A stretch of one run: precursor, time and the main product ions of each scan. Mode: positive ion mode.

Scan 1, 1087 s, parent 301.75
MID [15–50 %] at m/z 81.0686	91.0524	95.0841	107.0835	109.0640	121.0622	121.0977	135.0795	145.0959	145.0992	145.1026	147.0761	149.0971	157.0992	157.1027	159.0762	159.0850	169.0972	171.1186	173.0930	173.0967	183.1157	185.0949	195.1150	197.1302	201.0902	267.1413	299.1597.
HIGH [> 50 %] at m/z 105.0680	119.0839	131.0841	133.0994	143.0837	169.0734	197.0691	197.0750.

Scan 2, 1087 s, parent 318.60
MID [15–50 %] at m/z 109.0435	133.0978	157.0921	187.1058	187.1096	197.1342	199.1102	203.1459	209.1282	239.1028	239.1071	313.1755.
HIGH [> 50 %] at m/z 105.0665	105.0694	107.0850	119.0824	123.0771	131.0825	141.0690	143.0837	145.0975	155.0839	157.1009	159.0797	161.0922	171.1131	171.1186	173.0948	183.1138	183.1176	209.1323	211.1103	229.1234	313.1507	315.1513	315.1563.

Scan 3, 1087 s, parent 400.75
MID [15–50 %] at m/z 105.0680	109.0640	119.0808	121.0638	121.0993	145.0975	157.0992	159.0797	185.0929	189.0890	199.1082	201.1280	213.1264	215.1026	373.1549	373.1658	373.1902	375.1454	375.1971	381.1734	385.1636	385.2021	389.1967.
HIGH [> 50 %] at m/z 119.0839	123.0786	135.0778	149.0937	173.0930	175.1103	187.1077	373.1603	375.1781	387.1776	387.1858	389.1690	398.3425.

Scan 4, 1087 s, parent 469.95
LOW [≤ 15 %] at m/z 435.1674	435.1850	435.2025	437.1729	437.2463	439.2360	441.2125	445.1817	447.1626	447.1923	447.1982	455.1991	455.2081	459.2216	461.1762	461.2094	462.2713	463.2498	467.2014.
MID [15–50 %] at m/z 445.1906	447.2072	449.2074	453.1915	455.2171	459.1976	461.2576	461.2667	461.2787	461.2848	463.2618	463.2709	463.3011	464.2807	464.2958.
HIGH [> 50 %] at m/z 463.2860	463.2951.

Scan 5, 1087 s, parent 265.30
MID [15–50 %] at m/z 107.0835	128.0606	129.0714	131.0792	133.0993	141.0672	147.0777	155.0873	159.0778	159.1133	161.0921	169.0971	171.1130	173.0910	179.0820	180.0791	185.0966	187.1114	213.1242.
HIGH [> 50 %] at m/z 91.0524	93.0675	105.0679	109.0977	117.0671	119.0838	129.0682	131.0824	131.0856	142.0762	143.0820	145.0975	155.0820	157.0973	157.1008	157.1044	194.0965.

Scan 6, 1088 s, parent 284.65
MID [15–50 %] at m/z 107.0864	121.0637	123.0770	129.0698	135.0777	141.0672	145.0958	155.0820	159.1115	161.0939	169.0971	169.1007	171.1149	175.1102	185.1291	187.1057	189.1255	211.1102.
HIGH [> 50 %] at m/z 105.0665	105.0693	107.0820	119.0823	119.0854	131.0824	132.0631	133.0977	135.0810	143.0820	143.0870	145.1008	149.0919	157.0973	160.0567	173.0910	173.0966	195.1149.

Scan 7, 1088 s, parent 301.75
MID [15–50 %] at m/z 91.0524	95.0813	107.0820	109.0434	117.0656	119.0823	119.0854	121.0637	123.0770	131.0840	131.0872	143.0836	143.0870	145.0992	145.1025	147.0794	149.0919	157.0973	157.1008	159.1133	169.0679	169.0806	169.0989	171.1149	173.0910	173.0966	175.1102	183.1137	187.1134	195.1129	211.1082	211.1122.
HIGH [> 50 %] at m/z 105.0665	169.0733	197.0670	197.0729.

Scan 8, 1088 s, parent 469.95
MID [15–50 %] at m/z 105.0708	433.1896	435.1759	437.1667	437.2108	439.1739	441.2210	443.1813	445.1785	445.1903	451.1940	451.2059	451.2179	453.1912	455.2018	455.2108	457.2139	457.2199	459.1822	459.2033	459.2123	461.2302	461.2513	461.2573	461.2694	461.2754	461.2815	463.2434	463.2585	463.3069	464.1988	464.2804	464.2865	464.2956.
HIGH [> 50 %] at m/z 463.2857	463.2918.

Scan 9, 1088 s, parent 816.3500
LOW [≤ 15 %] at m/z 645.3042	647.2208	648.2891	649.2081	650.3031	651.2809	653.2206	655.2603	659.1616	661.2538	661.2610	665.3069	667.2928	671.2952	684.2371	695.2281	704.4236.
MID [15–50 %] at m/z 459.3026	643.1947	660.2253	661.2791	663.2517	673.2719	675.1929	675.2039	679.2702	681.1486	703.4254	703.4329	704.3827	704.3939	704.4050	731.2222	735.3279.
HIGH [> 50 %] at m/z 703.3956	703.4105.

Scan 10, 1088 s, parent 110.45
LOW [≤ 15 %] at m/z 51.0216	53.0377	53.9382	55.0533	56.9411	59.9285	60.9841	62.9267	65.0367	67.0526	67.0549	67.9338	70.0643	71.9273	79.0513	79.0537	79.9387	80.0467	80.0505	81.0699	103.0529	105.0665	105.0693.
MID [15–50 %] at m/z 57.9327	59.0720	59.0741	72.9357	77.0371	91.0524.
HIGH [> 50 %] at m/z 55.9328	58.0642	81.9368.

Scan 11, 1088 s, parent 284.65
HIGH [> 50 %] at m/z 81.0686	91.0524	105.0665	105.0693	107.0472	107.0835	117.0686	119.0823	121.0652	121.0992	131.0824	132.0599	132.0631	133.0993	133.1026	135.0745	135.0794	143.0820	143.0853	145.0975	145.1025	147.0777	155.0785	155.0820	155.0855	157.0973	157.1026	159.0761	159.1168	160.0567	160.0603	171.1149	173.0966	185.0928	195.1149	197.0926.

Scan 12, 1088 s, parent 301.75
MID [15–50 %] at m/z 105.0708	107.0849	121.0652	131.0840	135.0777	137.0560	143.0870	149.0919	155.0820	159.1168	169.0733	169.0989	171.1167	173.0929	181.1017	185.0966	187.1095	189.0908	195.1109	207.1149	211.1061	213.1263	225.1287	262.0942	299.1619.
HIGH [> 50 %] at m/z 105.0679	109.0434	119.0838	143.0820	145.1008	157.0956	157.0991	173.0966	197.0650	197.0710	262.0987.

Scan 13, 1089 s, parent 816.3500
LOW [≤ 15 %] at m/z 459.3056	459.3116	459.3206	460.3080	641.1810	643.2516	643.2730	645.2472	651.2020	657.2706	662.2795	665.2345	666.2343	667.2783	673.2354	675.2732	677.2739	681.2951	695.1467	695.3317	703.3584	704.4274	705.4040	711.2402	711.2814	725.3006	731.2411	751.2693	761.2687	763.1989.
MID [15–50 %] at m/z 704.3864	704.3939	704.4013	704.4088.
HIGH [> 50 %] at m/z 703.3956	703.4068.

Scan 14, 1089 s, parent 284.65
HIGH [> 50 %] at m/z 91.0510	91.0537	105.0679	107.0806	107.0849	119.0807	119.0838	121.0621	131.0824	131.0872	132.0647	133.0993	133.1025	135.0761	135.0793	143.0820	145.0974	147.0794	149.0953	157.0973	157.1008	157.1043	159.0796	159.1115	160.0567	161.0957	169.0989	171.1130	171.1167	171.1203	173.0947	187.1095	201.1279	264.0661	277.1411	282.2170.

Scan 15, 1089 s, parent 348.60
HIGH [> 50 %] at m/z 105.0664	105.0693	107.0820	107.0849	119.0807	119.0838	119.0869	121.0637	121.0992	123.0816	131.0840	133.1009	135.0777	143.0820	145.0991	147.0777	157.0991	159.1132	161.0939	161.0974	171.1148	173.0947	183.1136	185.0909	187.1114	190.0824	190.0863	195.1168	197.1320	199.1101	211.1122	225.1266	331.1476	335.1475	335.1604	343.1544.

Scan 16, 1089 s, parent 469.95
LOW [≤ 15 %] at m/z 157.1008	435.1847	435.2140	435.2198	438.1917	441.1885	443.2078	445.1725	455.1958	455.2078	457.2288	461.1789	461.2000	461.2181.
MID [15–50 %] at m/z 433.2159	437.1608	437.1931	439.1621	443.1871	449.1714	451.1641	456.2087	457.2168	459.1942	459.2032	459.3085	461.2542	461.2693	461.2754	462.1894	462.2769	463.2010	463.2555	463.2615	464.2834.
HIGH [> 50 %] at m/z 463.2827.

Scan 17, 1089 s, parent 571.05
MID [15–50 %] at m/z 513.1847	513.2292	513.2388	515.1998	515.2094	515.2253	519.2483	521.2401	523.2034	523.2163	525.2413	526.2199	527.2026	527.2155	529.2354	531.2170	532.2368	533.1862	533.2316	535.2304	539.2230	539.2328	541.2266	543.2501	545.1956	547.1937	547.2397	550.2587	559.2427	559.2792	564.2238.
HIGH [> 50 %] at m/z 529.2031	529.2160	531.2365	531.2462	559.1929.

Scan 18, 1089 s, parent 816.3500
LOW [≤ 15 %] at m/z 459.2935	459.2995	459.3055	459.3116	459.3176	645.2578	649.2474	649.2759	651.2342	653.2421	654.2148	654.2327	657.2310	659.2336	665.2924	667.1513	673.3118	674.2629	675.2549	677.1788	689.3068	703.4402	704.3788	705.3890	705.4001	705.4076	705.4150	712.1427	777.1859	809.2269.
MID [15–50 %] at m/z 703.3658	703.4254	704.4012	704.4161.
HIGH [> 50 %] at m/z 703.3918	703.4030.

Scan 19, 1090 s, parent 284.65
MID [15–50 %] at m/z 121.0621	133.1009	135.0761	135.0793	147.0777	149.0919	159.1132	160.0549	173.0947	175.0711	181.0960	183.1136	185.0947	197.1320	201.1259	215.1024.
HIGH [> 50 %] at m/z 105.0650	105.0679	107.0820	107.0849	119.0807	119.0838	131.0824	132.0615	133.0977	143.0836	145.0974	145.1008	155.0838	157.0973	157.1008	159.0796	169.0970	171.1130	264.0615	264.0684.

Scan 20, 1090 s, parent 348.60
HIGH [> 50 %] at m/z 105.0679	107.0820	107.0864	109.0625	119.0807	119.0838	121.0621	121.0652	123.0785	131.0824	133.0993	135.0777	143.0820	145.0991	157.0956	157.0991	159.0778	159.1168	161.0939	171.1148	173.0892	173.0947	183.1156	187.1076	199.1101	223.1111	225.1266	241.1214	333.1689	335.1450	335.1501	335.1552	335.1629	339.1534	343.1493	345.1755.

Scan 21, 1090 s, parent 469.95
LOW [≤ 15 %] at m/z 447.1860.
MID [15–50 %] at m/z 109.0640	435.1729	435.2140	437.1579	437.1902	438.1829	439.1886	441.1974	443.1871	448.2108	449.1714	449.1982	449.2130	455.2108	456.1967	457.2228	459.2032	459.2995	461.2090	461.2633	464.2743	464.2924.
HIGH [> 50 %] at m/z 463.2857.

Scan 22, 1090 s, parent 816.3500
LOW [≤ 15 %] at m/z 459.2995	640.2890	643.2444	649.2151	650.1957	650.3066	653.3281	655.3356	658.3004	667.3326	669.2271	669.2598	674.2411	680.2730	681.1667	685.2032	691.2802	695.2391	700.2194	703.3621	705.4001	723.1357	731.2069	787.3596.
MID [15–50 %] at m/z 459.3055	703.3732	703.3807	703.4328	704.3788	704.3900	704.3975	704.4087	704.4273	705.4113.
HIGH [> 50 %] at m/z 703.3993	703.4067.

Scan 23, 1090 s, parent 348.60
HIGH [> 50 %] at m/z 105.0666	107.0836	109.0626	119.0809	119.0839	121.0638	123.0755	123.0787	131.0842	133.0978	133.1011	135.0779	135.0811	145.0976	155.0839	157.0975	157.1010	159.0780	159.1134	161.0941	169.0990	171.1168	173.0912	173.0967	177.0907	187.1078	195.1170	199.1123	225.1226	229.1214	329.1735	335.1556	335.1633	341.1734	343.1522	343.1574.

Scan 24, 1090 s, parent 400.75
MID [15–50 %] at m/z 147.0778	173.0967	379.1862	381.1488	383.1495	387.1694	387.1859	389.2107	391.1852	397.1862.
HIGH [> 50 %] at m/z 105.0680	119.0839	123.0787	133.0978	145.0976	159.0780	161.0941	173.0930	252.1292	252.1381	373.1550	373.1605	375.1918	377.1686	379.1670	381.1653	387.1583	387.1776	387.2108	389.1664	389.2052	397.1974	398.2334	398.2418	398.3370	398.3539.

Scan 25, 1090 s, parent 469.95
MID [15–50 %] at m/z 135.0795	149.0920	173.0967	369.1386	433.1491	433.2309	438.1775	439.1831	439.1920	441.1654	441.1949	443.1699	443.2053	446.2251	449.1629	449.1748	449.1837	451.1974	453.1916	453.1976	455.2142	457.1993	457.2113	457.2173	459.1917	461.1884	461.2638	461.2698	461.2788	463.2650	463.2710	464.2809	464.2869	467.2046.
HIGH [> 50 %] at m/z 463.2861	463.2952.

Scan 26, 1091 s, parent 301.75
MID [15–50 %] at m/z 133.0962	133.0994	181.0962	185.0949	195.1151	199.1123	211.1124	262.1058.
HIGH [> 50 %] at m/z 81.0661	105.0666	105.0694	107.0807	107.0836	109.0435	109.0465	119.0839	123.0787	131.0842	135.0779	143.0838	145.0976	157.0957	157.0992	159.1116	161.0923	169.1009	171.1132	173.0949	183.1157	185.1255	199.1083	207.1192	209.0917	215.1026	262.1012	299.1646.

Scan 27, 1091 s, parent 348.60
HIGH [> 50 %] at m/z 105.0680	107.0821	107.0850	109.0611	109.0641	119.0824	121.0607	121.0993	123.0787	131.0826	133.0994	135.0795	143.0838	145.0976	145.1010	147.0812	147.1136	149.0954	157.0975	157.1010	159.0797	159.1152	161.0941	171.1132	173.0894	173.0949	183.1157	187.1078	189.0871	199.1123	211.1124	213.1223	251.1382	269.1461	335.1556	343.1548.

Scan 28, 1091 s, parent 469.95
MID [15–50 %] at m/z 435.2056	437.1877	437.1936	438.2657	439.1861	439.2126	443.1639	443.1935	443.2172	445.1878	445.2292	447.2073	448.3332	449.2046	449.2195	451.2183	455.2052	455.2112	457.1843	459.1857	459.1917	459.2278	461.1944	461.2005	461.2216	461.2578	461.2638	461.2698	461.2819	463.2378	464.2809	464.2869	465.1585	467.2379.
HIGH [> 50 %] at m/z 463.2861	463.2922.

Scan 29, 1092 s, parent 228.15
MID [15–50 %] at m/z 55.0533	58.0653	77.0359	79.0525	107.0835	115.0526	117.0672	121.0607	121.0637	129.0667	129.0699	133.0961	133.0994	141.0690	142.0746	143.0804	145.0942	145.0975	145.1009	147.0778	156.0925	157.0992	159.0762	180.0774	180.0811	194.0946.
HIGH [> 50 %] at m/z 58.0631	91.0524	91.0551	93.0675	105.0680	119.0854	128.0606	131.0841	143.0837	149.0954.

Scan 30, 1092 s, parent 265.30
MID [15–50 %] at m/z 91.0524	117.0672	121.0622	128.0591	128.0622	129.0699	131.0857	133.0978	135.0778	142.0729	147.0778	155.0856	159.0797	159.1098	159.1133	161.0922	173.0930	173.0985	175.0694	180.0793	185.0929	194.1005	199.1102.
HIGH [> 50 %] at m/z 105.0680	119.0824	129.0667	131.0809	143.0837	145.0992	157.0957	157.0992	169.0972	171.1131	180.0830	194.0907	194.0966.

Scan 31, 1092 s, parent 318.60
MID [15–50 %] at m/z 105.0665	107.0835	109.0420	109.0450	109.0655	119.0824	121.0637	121.0977	123.0786	133.0638	135.0795	143.0854	145.0975	159.0779	159.1151	161.0922	169.1008	173.0948	183.1119	187.1096	195.1150	197.1302	211.1083	211.1124	311.1515	311.1564	313.1358	313.1780	315.1488	315.1562.
HIGH [> 50 %] at m/z 141.0690	143.0821	147.0778	181.0999	199.1102	315.1612.

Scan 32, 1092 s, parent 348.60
HIGH [> 50 %] at m/z 105.0665	107.0835	109.0640	119.0839	121.0622	121.0653	121.0993	123.0771	131.0841	133.0978	135.0778	137.0577	145.0959	145.0992	151.0715	157.0957	157.0992	159.0779	159.1151	161.0940	171.1113	171.1149	173.0948	185.0929	201.0921	225.1246	329.1708	329.1759	335.1657	343.1495	343.1599	343.1729	343.1781	343.1859	345.1575	345.1784.

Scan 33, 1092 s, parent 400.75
HIGH [> 50 %] at m/z 105.0665	105.0694	107.0835	109.0626	119.0839	121.0993	131.0825	133.0994	135.0795	145.0992	147.0812	149.0937	157.0992	159.0779	161.0940	173.0930	173.0967	199.1082	203.1039	265.1190	372.1819	373.1983	375.1780	375.1862	379.1532	381.1377	383.1906	387.1830	389.1773	389.1967	389.2023	389.2078	389.2161	389.2216	397.2057	399.1639.

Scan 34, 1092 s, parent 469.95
MID [15–50 %] at m/z 161.0904	433.1753	435.1850	437.1876	437.1934	441.1741	443.1756	443.1934	444.1811	445.1728	445.1817	447.2220	448.3330	448.3419	448.3509	449.1955	449.2372	450.2137	451.1734	451.2181	453.2004	457.1721	457.2021	459.2066	461.1340	461.2606	461.2697	461.2757	463.1742	463.2527	464.2807	464.2867	465.1644	465.2007.
HIGH [> 50 %] at m/z 463.2799	463.2890.

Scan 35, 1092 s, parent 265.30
MID [15–50 %] at m/z 81.0686	91.0524	95.0841	107.0864	117.0687	128.0622	133.1010	141.0673	142.0729	147.0795	153.0677	155.0821	167.0841	173.0967	183.1157	185.0948	187.1096	194.0966	197.1282.
HIGH [> 50 %] at m/z 105.0680	119.0854	129.0667	129.0699	131.0841	143.0821	143.0854	145.0975	145.1009	157.0974	157.1009	159.0779	159.1151	169.0990	171.1149	173.0911	194.0927.

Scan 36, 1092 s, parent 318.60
MID [15–50 %] at m/z 95.0841	105.0651	105.0694	107.0850	109.0640	119.0824	119.0854	121.0607	123.0771	131.0809	131.0841	143.0821	143.0871	145.0975	145.1009	147.0778	157.0974	157.1027	159.0762	159.1133	161.0940	169.0953	171.1186	173.0911	173.0948	183.1157	185.0948	185.1311	211.1144	213.1243	225.1268	227.1048	229.1192	315.1588.
HIGH [> 50 %] at m/z 135.0795	141.0673.

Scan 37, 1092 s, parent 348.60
HIGH [> 50 %] at m/z 105.0680	107.0835	109.0626	119.0839	121.0977	123.0771	131.0841	133.0978	135.0778	137.0577	143.0837	145.0959	145.0992	147.0795	149.0954	157.0957	157.0992	161.0904	161.0940	161.0976	169.0972	171.1131	173.0911	173.0967	175.1084	183.1157	187.1115	197.0947	199.1082	213.1243	229.1192	236.1056	237.1184	237.1228	343.1521	343.1651.

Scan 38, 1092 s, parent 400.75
HIGH [> 50 %] at m/z 107.0821	109.0640	119.0839	119.0869	125.0583	133.0978	135.0811	145.0975	147.0760	149.0937	157.1009	159.1151	173.0948	175.1103	177.0869	183.1157	187.1077	189.0909	201.1220	215.1005	227.1006	227.1048	373.1522	373.1793	377.1276	377.1576	377.1985	381.1788	385.1746	387.1775	389.1746	389.2106	389.2161	391.1878	395.1491	399.2060.

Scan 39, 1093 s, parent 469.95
MID [15–50 %] at m/z 145.0975	433.2103	435.1938	437.1611	438.2449	439.2153	441.1859	443.1874	445.1550	445.1817	445.2024	445.2143	447.1923	448.3330	449.2133	451.1942	453.2184	457.2111	459.1915	459.2096	461.2485	461.2576	461.2727	463.2256	463.2497	463.2558	463.2648	464.2716	464.2807	464.2898	465.2219	467.1923	467.2074	467.2196	467.2408.
HIGH [> 50 %] at m/z 463.2860.

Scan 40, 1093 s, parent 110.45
LOW [≤ 15 %] at m/z 51.0216	53.0377	56.9411	57.0672	57.0694	59.9286	60.9841	60.9863	64.9258	65.0367	67.0527	70.0655	71.9274	79.0513	80.0468	80.0493	81.0699	84.0432	103.0530	103.0559	105.0665	105.0708.
MID [15–50 %] at m/z 57.9338	59.0720	62.9267	72.9358	77.0372	83.0845	91.0524.
HIGH [> 50 %] at m/z 55.0533	55.9339	58.0642	81.9356.

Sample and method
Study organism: Water
Preparation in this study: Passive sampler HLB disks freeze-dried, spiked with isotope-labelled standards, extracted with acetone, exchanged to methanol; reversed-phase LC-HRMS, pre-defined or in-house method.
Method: in-house method, reversed-phase LC-HRMS
Material: river water passive sampler extract
Keywords: Network
